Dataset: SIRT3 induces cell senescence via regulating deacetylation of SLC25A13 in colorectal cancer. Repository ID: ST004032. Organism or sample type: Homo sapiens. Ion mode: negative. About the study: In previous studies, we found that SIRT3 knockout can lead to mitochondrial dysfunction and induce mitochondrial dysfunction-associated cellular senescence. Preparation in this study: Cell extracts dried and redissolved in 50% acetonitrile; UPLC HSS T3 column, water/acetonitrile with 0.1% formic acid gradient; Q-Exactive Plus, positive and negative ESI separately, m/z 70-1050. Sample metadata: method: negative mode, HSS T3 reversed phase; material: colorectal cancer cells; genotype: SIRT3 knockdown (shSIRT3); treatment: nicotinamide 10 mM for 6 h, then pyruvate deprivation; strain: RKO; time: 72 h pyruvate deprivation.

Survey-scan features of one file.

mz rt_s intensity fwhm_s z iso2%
221.9014 112 2.8e5 7 - -
89.0504 112 2.8e5 9 - -
248.1127 112 2.6e5 23 - -
567.0952 112 2.4e5 10 - -
207.8351 112 2.2e5 9 - -
136.8611 112 2.1e5 7 - -
357.0324 112 2.0e5 9 - -
421.9438 112 1.9e5 6 - -
684.0271 112 1.7e5 12 - -
205.8382 112 1.6e5 5 - -
231.8934 112 1.6e5 14 - -
245.0765 113 1.9e6 13 - -
153.0287 113 6.7e5 22 - -
422.9517 113 2.9e5 9 - -
301.0194 113 2.6e5 6 - -
311.0480 113 2.5e5 9 - -
140.0334 113 2.1e5 10 - -
374.1187 113 2.0e5 9 - -
278.1230 113 1.6e5 8 - -
146.0262 114 4.5e5 15 - -
166.0491 114 3.9e5 15 - -
204.0862 114 2.2e5 17 - -
88.9960 114 2.1e5 9 - -
399.9676 114 1.9e5 9 - -
959.1735 114 1.8e5 6 - -
147.0280 115 1.8e6 5 - -
330.0526 115 5.2e5 62 - -
632.1109 115 3.3e5 17 - -
390.0267 115 2.2e5 20 - -
660.1204 115 2.0e5 14 - -
174.9543 115 2.0e5 16 - -
156.9737 115 2.0e5 3 - -
206.0654 115 1.9e5 9 - -
214.0471 115 1.8e5 4 - -
520.0842 115 1.7e5 7 - -
174.0390 116 1.2e6 15 - -
130.0490 116 8.2e5 73 - -
344.0308 116 7.7e5 64 - -
364.0334 116 4.9e5 17 - -
418.0521 116 4.8e5 15 - -
305.9067 116 3.9e5 6 - -
288.8759 116 2.5e5 10 - -
99.0432 116 2.5e5 15 - -
94.0279 116 1.7e5 15 - -
189.9299 116 1.6e5 13 - -
173.1166 116 1.6e5 10 - -
138.0178 117 2.5e5 9 - -
218.0655 117 2.1e5 15 - -
154.0491 117 1.8e5 15 - -
572.1256 117 1.8e5 10 - -
193.0223 117 1.7e5 18 - -
273.9642 117 1.7e5 10 - -
427.0239 117 1.6e5 11 - -
395.9707 118 1.1e6 52 - -
76.5189 118 7.0e5 10 - -
228.0499 118 3.1e5 14 - -
249.0538 118 2.2e5 6 - -
638.1406 118 2.0e5 15 - -
337.0528 118 2.0e5 14 - -
957.1158 118 1.9e5 9 - -
566.0477 118 1.7e5 5 - -
394.9629 119 3.8e5 21 - -
405.0559 119 3.5e5 18 - -
330.0614 119 2.6e5 6 - -
83.0232 119 2.2e5 6 - -
652.1157 119 1.6e5 11 - -
363.9905 120 6.2e5 26 - -
397.9679 120 5.8e5 27 - -
670.0790 120 4.1e5 14 - -
118.0279 120 3.6e5 11 - -
696.0794 120 2.7e5 9 1 -
355.0632 120 2.7e5 9 - -
357.9992 120 2.6e5 15 - -
440.9682 120 2.3e5 15 - -
383.9768 120 2.2e5 18 - -
204.0498 120 1.9e5 13 - -
436.9737 120 1.7e5 16 - -
402.9927 120 1.6e5 12 - -
340.0601 121 4.9e5 15 - -
995.1336 121 3.2e5 10 1 -
310.0758 121 2.4e5 9 - -
125.0224 121 2.1e5 7 - -
263.0401 121 2.0e5 12 - -
112.0497 121 1.8e5 6 - -
643.1680 122 1.6e6 10 1 -
689.0588 122 8.1e5 17 1 51
306.2439 122 6.2e5 9 - -
406.0001 122 5.5e5 17 - -
492.0676 122 3.7e5 15 - -
336.0858 122 2.2e5 12 - -
422.9896 122 2.1e5 20 - -
197.0552 122 1.8e5 9 - -
566.1042 122 1.8e5 17 - -
304.0594 123 1.9e6 15 1 -
142.0491 123 1.1e6 67 - -
76.5189 123 9.5e5 5 - -
447.0026 123 9.2e5 18 1 -
651.1124 123 5.4e5 13 - -
305.0857 123 5.0e5 16 - -
404.9918 123 4.9e5 14 - -
210.0867 123 4.6e5 11 - -
370.0543 123 4.0e5 15 - -
427.9814 123 3.7e5 23 - -
665.1501 123 3.2e5 10 - -
488.0284 123 3.2e5 10 - -
177.0321 123 2.7e5 7 - -
733.1106 123 2.7e5 12 - -
654.1407 123 2.6e5 11 - -
966.0654 123 2.5e5 13 - -
636.5717 123 2.4e5 11 - -
708.0794 123 2.4e5 9 - -
318.0933 123 2.0e5 9 - -
765.0519 123 2.0e5 12 - -
698.0529 123 1.8e5 6 - -
354.0597 124 1.8e6 14 - -
90.0260 124 1.3e6 9 - -
288.0644 124 1.2e6 12 - -
322.0700 124 1.1e6 17 - -
935.1365 124 1.0e6 19 - -
396.0696 124 8.1e5 16 - -
254.0767 124 6.7e5 14 - -
143.0439 124 5.1e5 14 - -
320.0544 124 3.3e5 12 - -
967.0719 124 2.9e5 18 - -
390.0368 124 2.9e5 12 - -
538.1439 124 2.8e5 7 - -
321.0624 124 2.8e5 6 - -
973.1529 124 2.7e5 11 - -
290.0979 124 2.3e5 8 - -
337.0812 124 2.2e5 14 - -
448.9815 124 2.1e5 9 - -
764.0440 124 2.0e5 7 - -
129.0174 125 1.4e6 52 - -
336.0495 125 1.2e6 17 - -
450.9971 125 1.1e6 16 - -
354.9922 125 9.3e5 18 1 26
920.2414 125 8.5e5 6 1 -
657.1214 125 6.6e5 21 - -
671.0732 125 5.5e5 13 1 -
228.0976 125 4.7e5 15 - -
974.1585 125 4.3e5 9 1 90
665.0805 125 3.8e5 8 - -
260.0697 125 3.7e5 13 - -
711.1343 125 3.5e5 13 - -
160.0055 125 3.1e5 6 - -
645.1468 125 3.0e5 8 - -
260.0877 125 2.5e5 14 - -
483.5342 125 2.4e5 7 - -
128.0280 125 2.3e5 8 - -
85.0276 125 2.2e5 28 - -
87.0542 125 2.2e5 7 - -
520.0817 125 2.0e5 4 - -
78.9571 126 1.6e6 8 - -
653.1368 126 1.0e6 12 - -
422.0857 126 7.9e5 44 1 -
369.0701 126 5.6e5 16 - -
913.1538 126 5.2e5 7 1 -
636.0705 126 4.3e5 11 - -
942.2208 126 4.2e5 11 1 -
664.0742 126 4.1e5 12 - -
457.0993 126 3.2e5 7 - -
662.0742 126 3.0e5 11 - -
358.9975 126 3.0e5 16 - -
426.9731 126 2.6e5 15 - -
916.6970 126 2.1e5 4 - -
400.9970 126 2.0e5 16 - -
558.0616 126 1.9e5 6 - -
423.0027 126 1.9e5 12 - -
261.0716 127 1.7e6 11 - -
391.0526 127 7.8e5 27 - -
482.5290 127 6.0e5 14 2 -
936.1383 127 5.2e5 12 - -
293.0434 127 4.1e5 11 - -
125.0225 127 2.9e5 22 - -
629.1264 127 2.8e5 9 - -
989.0535 127 1.8e5 9 - -
91.0018 128 1.2e6 18 - -
336.0589 128 3.6e5 7 - -
89.0502 128 2.5e5 13 - -
88.9960 128 2.3e5 10 - -
96.8366 128 2.1e5 10 - -
484.0348 128 2.1e5 10 - -
178.0492 128 1.9e5 21 - -
169.0489 128 1.7e5 10 - -
335.0641 128 1.7e5 37 - -
138.0542 128 1.6e5 15 - -
404.1293 129 2.8e5 9 - -
112.0385 129 2.2e5 13 - -
386.0152 129 1.7e5 9 - -
786.0694 130 2.6e5 17 2 -
258.9146 130 2.1e5 9 - -
432.9363 130 1.6e5 5 - -
132.8660 131 6.5e5 8 - -
134.8631 131 3.4e5 9 - -
307.8547 131 2.8e5 18 - -
362.8739 131 2.7e5 29 - -
200.9637 131 2.7e5 29 - -
90.9316 131 2.3e5 13 - -
194.9226 131 2.0e5 24 - -
136.8611 131 1.6e5 5 - -
187.8593 132 1.1e6 21 - -
189.8564 132 7.1e5 13 - -
241.8907 132 2.6e5 18 - -
209.8323 132 2.0e5 10 - -
124.8927 132 1.6e5 4 - -
101.0225 133 1.8e6 18 - -
78.9572 133 1.8e6 8 - -
197.8063 133 1.8e6 12 - -
195.8092 133 1.3e6 9 - -
164.8343 133 6.7e5 18 - -
205.8381 133 6.2e5 15 - -
215.8669 133 4.8e5 21 - -
197.9007 133 4.4e5 28 - -
128.9576 133 3.5e5 54 - -
213.8877 133 2.7e5 16 - -
164.9552 133 2.6e5 13 - -
201.8005 133 2.1e5 7 - -
196.8928 133 1.9e5 21 - -
352.8522 133 1.9e5 13 - -
224.8256 133 1.8e5 6 - -
199.8034 134 8.6e5 9 - -
146.0440 134 6.2e5 43 - -
150.0402 134 5.2e5 12 - -
122.8922 134 3.5e5 31 - -
227.8930 134 2.8e5 23 - -
133.0487 134 2.7e5 23 - -
153.0539 134 2.5e5 24 - -
257.8180 134 1.8e5 8 - -
187.9401 134 1.7e5 15 - -
124.8893 134 1.7e5 20 - -
160.8401 135 2.1e6 22 - -
136.0264 135 1.0e6 5 - -
207.8352 135 5.5e5 16 - -
548.0938 135 3.5e5 21 - -
215.8847 135 2.4e5 8 - -
550.1442 135 2.1e5 11 - -
232.9301 135 2.0e5 17 - -
726.0288 135 2.0e5 8 - -
115.0018 136 2.0e6 8 - -
127.0130 136 1.6e6 14 - -
225.8958 136 7.5e5 43 - -
146.9367 136 6.0e5 11 - -
217.8641 136 4.1e5 20 - -
221.9014 136 3.4e5 21 - -
102.9549 136 2.9e5 35 - -
248.0763 136 2.3e5 13 - -
170.8691 136 2.2e5 18 - -
209.0651 136 2.1e5 12 - -
182.8949 136 2.0e5 21 - -
348.8576 137 2.2e5 18 - -
128.0285 137 1.9e5 5 - -
110.0228 137 1.8e5 15 - -
78.9571 138 1.8e6 4 - -
157.8612 138 2.6e5 17 - -
414.0416 138 2.4e5 14 - -
271.0050 139 3.7e5 30 - -
252.9150 139 2.7e5 15 - -
102.9469 139 1.9e5 20 - -
277.8409 139 1.7e5 6 - -
136.0264 140 2.1e6 6 - -
217.0815 140 1.3e6 13 1 -
135.0216 140 3.2e5 5 - -
134.8927 140 1.7e5 9 - -
135.0245 141 1.2e6 15 - -
135.0239 141 7.9e5 10 - -
89.0260 141 2.5e5 11 - -
275.8438 141 2.4e5 7 - -
129.0304 141 1.9e5 10 - -
127.0130 142 1.4e6 4 - -
629.0564 142 1.2e6 68 - -
241.0817 142 6.0e5 12 - -
146.9640 142 5.5e5 53 - -
289.9356 142 5.5e5 10 - -
220.0073 142 2.7e5 12 - -
188.9314 142 2.4e5 21 - -
255.8209 142 1.7e5 15 - -
277.9571 142 1.6e5 6 - -
129.9739 143 2.5e5 7 - -
119.9451 143 2.3e5 19 - -
410.1222 143 2.3e5 10 - -
254.9888 143 2.1e5 11 - -
650.5159 144 1.8e5 17 - -
159.8768 144 1.8e5 5 - -
279.9067 144 1.6e5 6 - -
232.0812 145 9.1e5 35 - -
111.0068 145 7.9e5 12 - -
348.9474 145 4.1e5 30 - -
425.0012 145 3.5e5 15 - -
295.8715 145 2.1e5 11 - -
218.9911 145 1.8e5 26 - -
378.0961 145 1.7e5 15 - -
696.9664 145 1.7e5 12 - -
162.8917 145 1.6e5 24 - -
706.9994 146 4.1e5 63 - -
302.9421 146 2.6e5 30 - -
696.0405 146 2.4e5 19 - -
727.9778 146 2.3e5 21 - -
199.8979 146 1.8e5 17 - -
347.9396 147 2.6e5 19 - -
192.9649 147 2.0e5 5 - -
286.9222 147 2.0e5 24 - -
167.0192 148 1.1e6 23 - -
255.9038 148 2.4e5 15 - -
101.0225 149 1.8e6 9 - -
288.8756 149 1.7e6 33 - -
135.0243 149 1.4e6 18 - -
318.0750 149 8.1e5 27 - -
128.0283 149 3.8e5 4 - -
606.1379 149 2.9e5 26 - -
315.9289 149 2.7e5 15 - -
146.0228 149 2.2e5 8 - -
315.8942 149 1.7e5 14 - -
290.8727 150 1.6e6 33 - -
269.9237 150 3.2e5 25 - -
135.0178 150 2.4e5 10 - -
129.0304 150 2.4e5 8 - -
248.0763 150 2.0e5 10 - -
605.5863 150 1.9e5 12 - -
139.0242 150 1.6e5 5 - -
192.9882 151 3.6e5 12 - -
251.9575 151 3.5e5 27 - -
260.9027 151 2.0e5 15 - -
365.9902 151 1.8e5 12 - -
203.0171 152 1.8e6 30 - -
273.9647 152 8.8e5 17 - -
134.9782 152 7.6e5 21 - -
695.9675 152 6.5e5 69 - -
292.8698 152 6.4e5 31 - -
233.0067 152 5.5e5 27 - -
282.9606 152 5.3e5 29 - -
217.9297 152 4.8e5 19 - -
319.9920 152 4.3e5 11 - -
298.9042 152 4.0e5 19 - -
656.9881 152 3.6e5 53 - -
418.1018 152 3.0e5 9 - -
798.0294 152 2.6e5 17 - -
300.9014 152 2.5e5 12 - -
632.0327 152 2.3e5 6 - -
270.9096 152 2.3e5 8 - -
172.0095 152 2.1e5 14 - -
183.9686 152 2.0e5 5 - -
272.9676 152 1.9e5 5 - -
411.9960 152 1.7e5 15 - -
181.0350 153 1.9e6 23 1 -
151.0242 153 1.1e6 22 - -
286.0546 153 8.4e5 16 - -
135.0363 153 6.7e5 25 - -
252.8989 153 6.6e5 19 - -
177.0387 153 4.7e5 27 - -
231.0972 153 4.1e5 14 - -
244.9614 153 3.5e5 14 - -
354.0416 153 2.2e5 6 - -
312.9963 153 2.2e5 4 - -
128.0811 153 2.2e5 12 - -
264.9248 153 2.0e5 11 - -
280.9257 153 1.9e5 26 - -
708.5413 153 1.8e5 12 - -
301.9056 153 1.7e5 9 - -
796.0288 153 1.7e5 16 - -
196.0211 154 2.1e6 22 1 -
185.9923 154 1.3e6 21 - -
198.0252 154 9.0e5 20 - -
280.9605 154 6.6e5 28 - -
362.9893 154 6.1e5 11 - -
644.0264 154 5.0e5 66 - -
134.0215 154 4.8e5 26 - -
357.0012 154 4.7e5 9 - -
262.9277 154 4.3e5 17 - -
275.0258 154 3.6e5 8 - -
764.0912 154 3.5e5 18 - -
164.0102 154 3.0e5 17 - -
346.9721 154 2.8e5 7 - -
293.0505 154 2.5e5 13 - -
358.9951 154 2.2e5 9 - -
197.0300 154 2.2e5 10 - -
226.9263 154 2.2e5 10 - -
297.9631 154 2.1e5 12 - -
310.9961 154 2.0e5 5 - -
290.9546 154 1.7e5 7 - -
347.9614 154 1.6e5 6 - -
279.0585 155 2.1e6 10 1 -
279.9523 155 1.8e6 26 - -
78.9571 155 1.5e6 17 - -
272.9566 155 1.3e6 20 - -
173.0032 155 1.3e6 25 - -
213.0113 155 9.8e5 15 - -
257.0766 155 9.3e5 10 1 -
381.9412 155 8.9e5 11 - -
275.9579 155 7.2e5 27 - -
321.9633 155 5.7e5 28 - -
268.9621 155 5.1e5 20 - -
694.9596 155 5.1e5 67 - -
345.9643 155 4.7e5 9 - -
254.8957 155 4.1e5 16 - -
247.9928 155 3.7e5 14 - -
129.0305 155 3.6e5 8 - -
363.9970 155 3.5e5 7 - -
551.1347 155 3.2e5 7 - -
630.0578 155 3.2e5 29 - -
789.0326 155 2.7e5 13 - -
